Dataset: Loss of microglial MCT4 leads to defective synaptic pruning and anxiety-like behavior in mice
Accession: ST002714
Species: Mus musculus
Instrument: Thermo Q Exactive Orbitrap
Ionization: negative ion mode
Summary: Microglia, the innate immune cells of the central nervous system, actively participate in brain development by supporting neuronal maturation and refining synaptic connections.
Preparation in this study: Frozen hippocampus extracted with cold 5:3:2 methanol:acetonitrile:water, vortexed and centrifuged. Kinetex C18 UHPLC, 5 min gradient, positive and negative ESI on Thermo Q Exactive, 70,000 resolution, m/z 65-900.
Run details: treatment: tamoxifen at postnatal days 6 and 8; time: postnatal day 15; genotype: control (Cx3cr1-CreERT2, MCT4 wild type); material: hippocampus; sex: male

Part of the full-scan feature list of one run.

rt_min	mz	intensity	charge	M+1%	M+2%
0.83	294.903	5.2e4	-	-	-
0.83	364.905	4.7e4	-	-	-
0.83	131.081	4.3e4	-	-	-
0.83	266.929	3.8e4	-	-	-
0.83	380.880	3.3e4	-	-	-
0.83	314.980	3.2e4	-	-	-
0.83	198.941	3.2e4	-	-	-
0.83	282.903	3.1e4	-	-	-
0.83	378.864	2.8e4	-	-	-
0.83	460.867	2.7e4	-	-	-
0.83	446.851	2.4e4	-	-	-
0.83	310.898	2.4e4	-	-	-
0.83	448.867	2.0e4	-	-	-
0.83	430.878	1.9e4	-	-	-
0.83	366.864	1.8e4	-	-	-
0.83	172.985	1.8e4	-	-	-
0.83	196.946	1.7e4	-	-	-
0.83	218.992	1.6e4	-	-	-
0.83	378.885	1.6e4	-	-	-
0.83	612.815	1.5e4	-	-	-
0.83	432.893	1.5e4	-	-	-
0.83	476.841	1.4e4	-	-	-
0.83	280.927	1.4e4	-	-	-
0.83	366.903	1.2e4	-	-	-
0.83	334.895	1.2e4	-	-	-
0.83	364.888	1.1e4	-	-	-
0.83	296.901	1.1e4	-	-	-
0.83	398.941	8.7e3	-	-	-
0.83	264.913	9.5e4	-	-	-
0.83	280.887	6.7e4	-	-	-
0.83	348.874	4.7e4	-	-	-
0.83	332.901	3.4e4	-	-	-
0.83	168.951	3.3e4	-	-	-
0.83	350.890	3.1e4	-	-	-
0.83	219.014	2.7e4	-	-	-
0.83	236.918	2.6e4	-	-	-
0.83	252.913	2.4e4	-	-	-
0.83	228.064	2.1e4	-	-	-
0.83	364.848	2.1e4	-	-	-
0.83	320.880	1.9e4	-	-	-
0.83	282.885	1.8e4	-	-	-
0.83	146.951	1.7e4	-	-	-
0.83	123.979	1.7e4	-	-	-
0.83	102.961	1.6e4	-	-	-
0.83	334.916	1.6e4	-	-	-
0.83	203.018	1.6e4	-	-	-
0.83	212.920	1.5e4	-	-	-
0.83	241.091	1.4e4	-	-	-
0.83	296.882	1.3e4	-	-	-
0.83	268.887	1.3e4	-	-	-
0.83	266.912	1.2e4	-	-	-
0.83	237.988	1.1e4	-	-	-
0.83	236.939	9.7e3	-	-	-
0.83	350.872	9.3e3	-	-	-
0.84	266.872	6.0e4	-	-	-
0.84	234.923	4.8e4	-	-	-
0.84	334.859	3.0e4	-	-	-
0.84	306.864	2.6e4	-	-	-
0.84	214.048	2.3e4	-	-	-
0.84	196.925	2.1e4	-	-	-
0.84	198.074	2.0e4	-	-	-
0.84	318.885	1.9e4	-	-	-
0.84	184.925	1.7e4	-	-	-
0.84	220.944	1.4e4	-	-	-
0.84	268.870	1.3e4	-	-	-
0.84	320.822	1.2e4	-	-	-
0.84	322.838	9.2e3	-	-	-
0.84	256.995	8.8e3	-	-	-
0.84	224.901	6.9e3	-	-	-
0.85	250.897	8.4e4	-	-	-
0.85	100.998	4.6e4	-	-	-
0.85	238.876	2.5e4	-	-	-
0.85	288.874	1.8e4	-	-	-
0.85	142.997	1.5e4	-	-	-
0.85	290.890	1.5e4	-	-	-
0.85	372.836	9.7e3	-	-	-
0.85	252.895	9.5e3	-	-	-
0.85	282.866	8.9e3	-	-	-
0.85	274.917	5.6e3	-	-	-
0.86	160.948	6.3e4	-	-	-
0.86	192.957	5.3e4	-	-	-
0.86	222.902	5.2e4	-	-	-
0.86	236.861	5.2e4	-	-	-
0.86	206.928	3.2e4	-	-	-
0.86	182.909	2.5e4	-	-	-
0.86	304.848	2.2e4	-	-	-
0.86	300.964	1.8e4	-	-	-
0.86	216.897	1.7e4	-	-	-
0.86	276.853	1.5e4	-	-	-
0.86	187.119	1.2e4	-	-	-
0.86	238.859	1.1e4	-	-	-
0.86	211.060	8.1e3	-	-	-
0.86	190.954	8.0e3	-	-	-
0.86	266.892	7.8e3	-	-	-
0.86	232.902	7.6e3	-	-	-
0.86	284.885	7.3e3	-	-	-
0.86	271.998	7.0e3	-	-	-
0.87	178.941	6.8e4	-	-	-
0.87	222.134	6.0e4	-	-	-
0.87	220.887	5.9e4	-	-	-
0.87	166.935	2.6e4	-	-	-
0.87	180.951	2.1e4	-	-	-
0.87	184.001	2.0e4	-	-	-
0.87	178.933	2.0e4	-	-	-
0.87	204.912	2.0e4	-	-	-
0.87	152.977	1.9e4	-	-	-
0.87	260.879	1.9e4	-	-	-
0.87	72.968	1.9e4	-	-	-
0.87	200.923	1.8e4	-	-	-
0.87	198.904	1.8e4	-	-	-
0.87	230.913	1.7e4	-	-	-
0.87	138.940	1.3e4	-	-	-
0.87	258.953	1.2e4	-	-	-
0.87	384.995	1.1e4	-	-	-
0.87	286.949	1.1e4	-	-	-
0.87	272.969	1.0e4	-	-	-
0.87	223.973	9.3e3	-	-	-
0.87	222.885	8.3e3	-	-	-
0.87	254.874	8.2e3	-	-	-
0.87	202.912	7.8e3	-	-	-
0.87	216.928	7.8e3	-	-	-
0.87	282.857	7.2e3	-	-	-
0.87	320.843	7.1e3	-	-	-
0.87	326.941	7.0e3	-	-	-
0.87	144.974	6.7e3	-	-	-
0.87	160.060	6.1e3	-	-	-
0.87	270.848	6.1e3	-	-	-
0.87	302.890	6.1e3	-	-	-
0.87	312.925	5.9e3	-	-	-
0.87	326.884	5.2e3	-	-	-
0.88	208.118	3.8e4	-	-	-
0.88	133.013	3.5e4	-	-	-
0.88	194.102	2.4e4	-	-	-
0.88	180.930	2.3e4	-	-	-
0.88	153.066	1.6e4	-	-	-
0.88	188.902	1.5e4	-	-	-
0.88	214.939	1.4e4	-	-	-
0.88	303.083	1.2e4	-	-	-
0.88	232.892	1.1e4	-	-	-
0.88	207.998	9.6e3	-	-	-
0.88	244.938	9.4e3	-	-	-
0.88	118.956	9.0e3	-	-	-
0.88	310.910	7.1e3	-	-	-
0.88	145.013	6.2e3	-	-	-
0.88	270.935	5.8e3	-	-	-
0.88	180.939	4.7e3	-	-	-
0.89	162.967	6.8e4	-	-	-
0.89	150.946	2.7e4	-	-	-
0.89	182.930	1.9e4	-	-	-
0.89	168.027	1.7e4	-	-	-
0.89	200.911	1.2e4	-	-	-
0.89	242.922	1.1e4	-	-	-
0.89	88.986	9.4e3	-	-	-
0.89	254.863	8.7e3	-	-	-
0.89	268.899	7.8e3	-	-	-
0.89	369.021	6.3e3	-	-	-
0.89	256.919	5.6e3	-	-	-
0.89	175.043	5.6e3	-	-	-
0.89	147.029	5.2e3	-	-	-
0.89	154.011	5.2e3	-	-	-
0.89	194.936	2.2e4	-	-	-
0.89	259.022	1.6e4	-	-	-
0.89	172.916	1.6e4	-	-	-
0.89	242.979	1.6e4	-	-	-
0.89	172.928	1.5e4	-	-	-
0.89	134.924	1.4e4	-	-	-
0.89	164.894	1.4e4	-	-	-
0.89	255.987	1.2e4	-	-	-
0.89	210.913	1.0e4	-	-	-
0.89	110.023	9.8e3	-	-	-
0.89	362.050	9.6e3	-	-	-
0.89	216.918	8.8e3	-	-	-
0.89	174.917	8.7e3	-	-	-
0.89	117.018	8.1e3	-	-	-
0.89	118.950	7.9e3	-	-	-
0.89	228.906	7.8e3	-	-	-
0.89	272.932	7.3e3	-	-	-
0.89	229.011	6.6e3	-	-	-
0.89	171.005	6.1e3	-	-	-
0.89	134.915	5.8e3	-	-	-
0.89	282.915	5.7e3	-	-	-
0.89	222.871	5.6e3	-	-	-
0.89	284.873	5.6e3	-	-	-
0.89	169.985	5.3e3	-	-	-
0.89	96.971	5.1e3	-	-	-
0.89	154.883	4.9e3	-	-	-
0.89	96.965	4.7e3	-	-	-
0.89	90.934	4.6e3	-	-	-
0.90	100.984	5.1e4	-	-	-
0.90	238.888	1.2e4	-	-	-
0.90	244.905	6.4e3	-	-	-
0.90	126.018	5.3e3	-	-	-
0.92	147.048	1.0e4	-	-	-
0.92	168.042	9.6e3	-	-	-
0.92	214.927	7.7e3	-	-	-
0.92	208.893	4.6e3	-	-	-
0.94	306.076	1.0e4	-	-	-
0.95	290.944	1.2e4	-	-	-
0.95	90.026	1.1e4	-	-	-
0.95	69.016	9.0e3	-	-	-
0.95	226.927	8.4e3	-	-	-
0.95	128.052	5.2e3	-	-	-
0.95	124.039	5.2e3	-	-	-
0.95	256.937	4.2e3	-	-	-
0.95	305.029	3.4e4	-	-	-
0.95	289.055	3.2e4	-	-	-
0.95	335.061	2.5e4	-	-	-
0.95	351.034	2.3e4	-	-	-
0.95	365.050	2.0e4	-	-	-
0.95	268.070	1.5e4	-	-	-
0.95	226.996	1.4e4	-	-	-
0.95	323.029	1.2e4	-	-	-
0.95	189.979	1.1e4	-	-	-
0.95	345.022	9.9e3	-	-	-
0.95	349.076	9.8e3	-	-	-
0.95	187.108	9.6e3	-	-	-
0.95	158.958	4.7e3	-	-	-
0.96	282.084	4.5e4	-	-	-
0.96	227.067	2.0e4	-	-	-
0.96	229.998	6.6e3	-	-	-
0.97	126.055	4.6e3	-	-	-
0.98	342.087	5.8e3	-	-	-
0.98	161.045	4.2e3	-	-	-
0.98	172.973	4.1e3	-	-	-
0.99	136.961	9.7e3	-	-	-
0.99	212.910	9.1e3	-	-	-
0.99	164.045	9.0e3	-	-	-
0.99	98.972	5.6e3	-	-	-
0.99	244.013	3.8e3	-	-	-
1.00	174.946	2.8e4	-	-	-
1.00	126.029	1.0e4	-	-	-
1.00	254.959	9.3e3	-	-	-
1.00	138.029	9.1e3	-	-	-
1.00	66.008	7.9e3	-	-	-
1.00	151.050	7.4e3	-	-	-
1.00	79.029	7.3e3	-	-	-
1.00	133.039	6.4e3	-	-	-
1.00	135.055	5.5e3	-	-	-
1.01	134.046	4.8e4	-	-	-
1.01	76.968	4.3e4	-	-	-
1.01	136.050	3.9e4	-	-	-
1.01	148.050	2.4e4	-	-	-
1.01	143.045	1.2e4	-	-	-
1.01	152.045	1.2e4	-	-	-
1.01	383.114	9.8e3	-	-	-
1.01	192.948	8.1e3	-	-	-
1.01	348.043	6.9e3	-	-	-
1.01	94.982	6.8e3	-	-	-
1.01	192.928	6.5e3	-	-	-
1.01	137.046	5.9e3	-	-	-
1.01	223.118	5.9e3	-	-	-
1.01	162.066	5.7e3	-	-	-
1.01	160.050	5.7e3	-	-	-
1.01	121.050	5.5e3	-	-	-
1.01	214.984	4.7e3	-	-	-
1.01	137.936	4.4e3	-	-	-
1.01	119.961	4.3e3	-	-	-
1.01	193.072	4.3e3	-	-	-
1.01	169.086	4.1e3	-	-	-
1.01	116.078	3.8e3	-	-	-
1.02	121.039	3.8e4	-	-	-
1.02	96.975	1.6e4	-	-	-
1.02	131.045	6.3e3	-	-	-
1.02	175.043	4.8e3	-	-	-
1.02	154.904	4.4e3	-	-	-
1.02	147.066	4.3e3	-	-	-
1.02	134.035	2.1e4	-	-	-
1.02	240.943	1.2e4	-	-	-
1.02	173.956	9.8e3	-	-	-
1.02	111.055	8.7e3	-	-	-
1.02	164.968	8.5e3	-	-	-
1.02	76.002	8.5e3	-	-	-
1.02	133.051	7.9e3	-	-	-
1.02	178.984	5.9e3	-	-	-
1.02	96.055	5.5e3	-	-	-
1.02	303.083	5.2e3	-	-	-
1.02	338.066	5.0e3	-	-	-
1.02	190.930	4.2e3	-	-	-
1.03	91.029	7.7e4	-	-	-
1.03	107.024	4.7e4	-	-	-
1.03	140.045	1.8e4	-	-	-
1.03	105.044	1.8e4	-	-	-
1.03	130.040	1.6e4	-	-	-
1.03	107.035	1.2e4	-	-	-
1.03	65.997	1.1e4	-	-	-
1.03	138.066	1.1e4	-	-	-
1.03	155.045	1.0e4	-	-	-
1.03	166.061	9.6e3	-	-	-
1.03	156.920	9.2e3	-	-	-
1.03	104.024	8.7e3	-	-	-
1.03	96.983	7.6e3	-	-	-
1.03	110.043	7.3e3	-	-	-
1.03	127.013	7.1e3	-	-	-
1.03	145.051	6.7e3	-	-	-
1.03	217.011	5.2e3	-	-	-
1.03	156.954	4.7e3	-	-	-
1.03	162.959	4.7e3	-	-	-
1.03	116.932	4.6e3	-	-	-
1.03	128.045	4.6e3	-	-	-
1.03	202.996	4.4e3	-	-	-
1.04	92.024	8.1e4	-	-	-
1.04	122.035	4.7e4	-	-	-
1.04	125.034	3.6e4	-	-	-
1.04	129.029	1.5e4	-	-	-
1.04	123.019	1.3e4	-	-	-
1.04	107.043	1.2e4	-	-	-
1.04	163.061	7.8e3	-	-	-
1.04	241.082	7.2e3	-	-	-
1.04	96.019	6.8e3	-	-	-
1.04	84.020	6.7e3	-	-	-
1.04	117.029	6.4e3	-	-	-
1.04	116.924	5.9e3	-	-	-
1.04	94.976	5.7e3	-	-	-
1.04	108.055	5.0e3	-	-	-
1.04	363.034	4.9e3	-	-	-
1.04	178.965	4.8e3	-	-	-
1.04	374.992	4.7e3	-	-	-
1.04	108.936	4.7e3	-	-	-
1.04	142.061	4.5e3	-	-	-
1.04	164.056	4.0e3	-	-	-
1.05	115.013	1.0e4	-	-	-
1.05	94.028	9.0e3	-	-	-
1.05	178.061	6.7e3	-	-	-
1.05	116.923	5.8e3	-	-	-
1.05	112.003	5.3e3	-	-	-
1.05	141.984	4.0e3	-	-	-
1.05	138.909	3.6e3	-	-	-
1.05	111.044	3.4e3	-	-	-
1.06	90.008	1.3e4	-	-	-
1.06	93.008	1.3e4	-	-	-
1.06	124.014	1.2e4	-	-	-
1.06	97.003	1.1e4	-	-	-
1.06	120.019	7.9e3	-	-	-
1.06	215.009	5.4e3	-	-	-
1.07	100.998	5.9e4	-	-	-
1.07	365.135	1.7e4	-	-	-
1.07	99.990	1.0e4	-	-	-
1.07	109.003	5.1e3	-	-	-
1.08	172.885	1.6e4	-	-	-
1.08	136.990	5.4e3	-	-	-
1.08	244.982	5.4e3	-	-	-
1.08	158.958	4.2e3	-	-	-
1.08	93.000	4.0e3	-	-	-
1.09	98.043	6.4e3	-	-	-
1.09	222.914	4.6e3	-	-	-
1.10	73.015	1.1e4	-	-	-
1.11	124.050	4.3e4	-	-	-
1.11	96.008	2.3e4	-	-	-
1.11	84.019	1.1e4	-	-	-
1.11	178.962	6.8e3	-	-	-
1.11	155.902	6.1e3	-	-	-
1.11	138.979	5.9e3	-	-	-
1.11	230.904	5.8e3	-	-	-
1.11	116.024	5.5e3	-	-	-
1.11	345.024	5.2e3	-	-	-
1.11	116.078	4.0e3	-	-	-
1.11	153.029	4.0e3	-	-	-
1.12	113.034	6.1e4	-	-	-
1.12	108.019	3.1e4	-	-	-
1.12	98.034	1.7e4	-	-	-
1.12	98.970	1.3e4	-	-	-
1.12	73.039	9.8e3	-	-	-
1.12	196.900	9.2e3	-	-	-
1.12	131.035	6.1e3	-	-	-
1.12	187.071	4.3e3	-	-	-
1.12	227.041	4.1e3	-	-	-
1.12	170.056	3.8e3	-	-	-
1.13	99.018	9.4e4	-	-	-
1.13	95.979	4.4e4	-	-	-
1.13	84.008	4.1e4	-	-	-
1.13	118.925	3.8e4	-	-	-
1.13	150.937	2.6e4	-	-	-
1.13	72.992	2.5e4	-	-	-
1.13	101.034	2.4e4	-	-	-
1.13	156.942	2.0e4	-	-	-
1.13	139.050	1.7e4	-	-	-
1.13	150.066	1.2e4	-	-	-
1.13	180.921	1.1e4	-	-	-
1.13	166.983	9.3e3	-	-	-
1.13	157.061	8.7e3	-	-	-
1.13	141.029	8.6e3	-	-	-
1.13	150.030	7.1e3	-	-	-
1.13	241.059	6.6e3	-	-	-
1.13	242.943	5.8e3	-	-	-
1.13	67.029	5.7e3	-	-	-
1.13	175.061	5.5e3	-	-	-
1.13	256.910	4.7e3	-	-	-
1.13	295.925	4.4e3	-	-	-
1.13	145.086	4.1e3	-	-	-
1.13	172.973	4.1e3	-	-	-
1.13	96.971	3.9e3	-	-	-
1.13	229.011	3.8e3	-	-	-
1.13	322.923	3.4e3	-	-	-
1.14	168.948	4.8e4	-	-	-
1.14	195.905	2.2e4	-	-	-
1.14	116.034	1.9e4	-	-	-
1.14	152.926	1.6e4	-	-	-
1.14	158.892	1.4e4	-	-	-
1.14	169.061	1.4e4	-	-	-
1.14	119.024	1.1e4	-	-	-
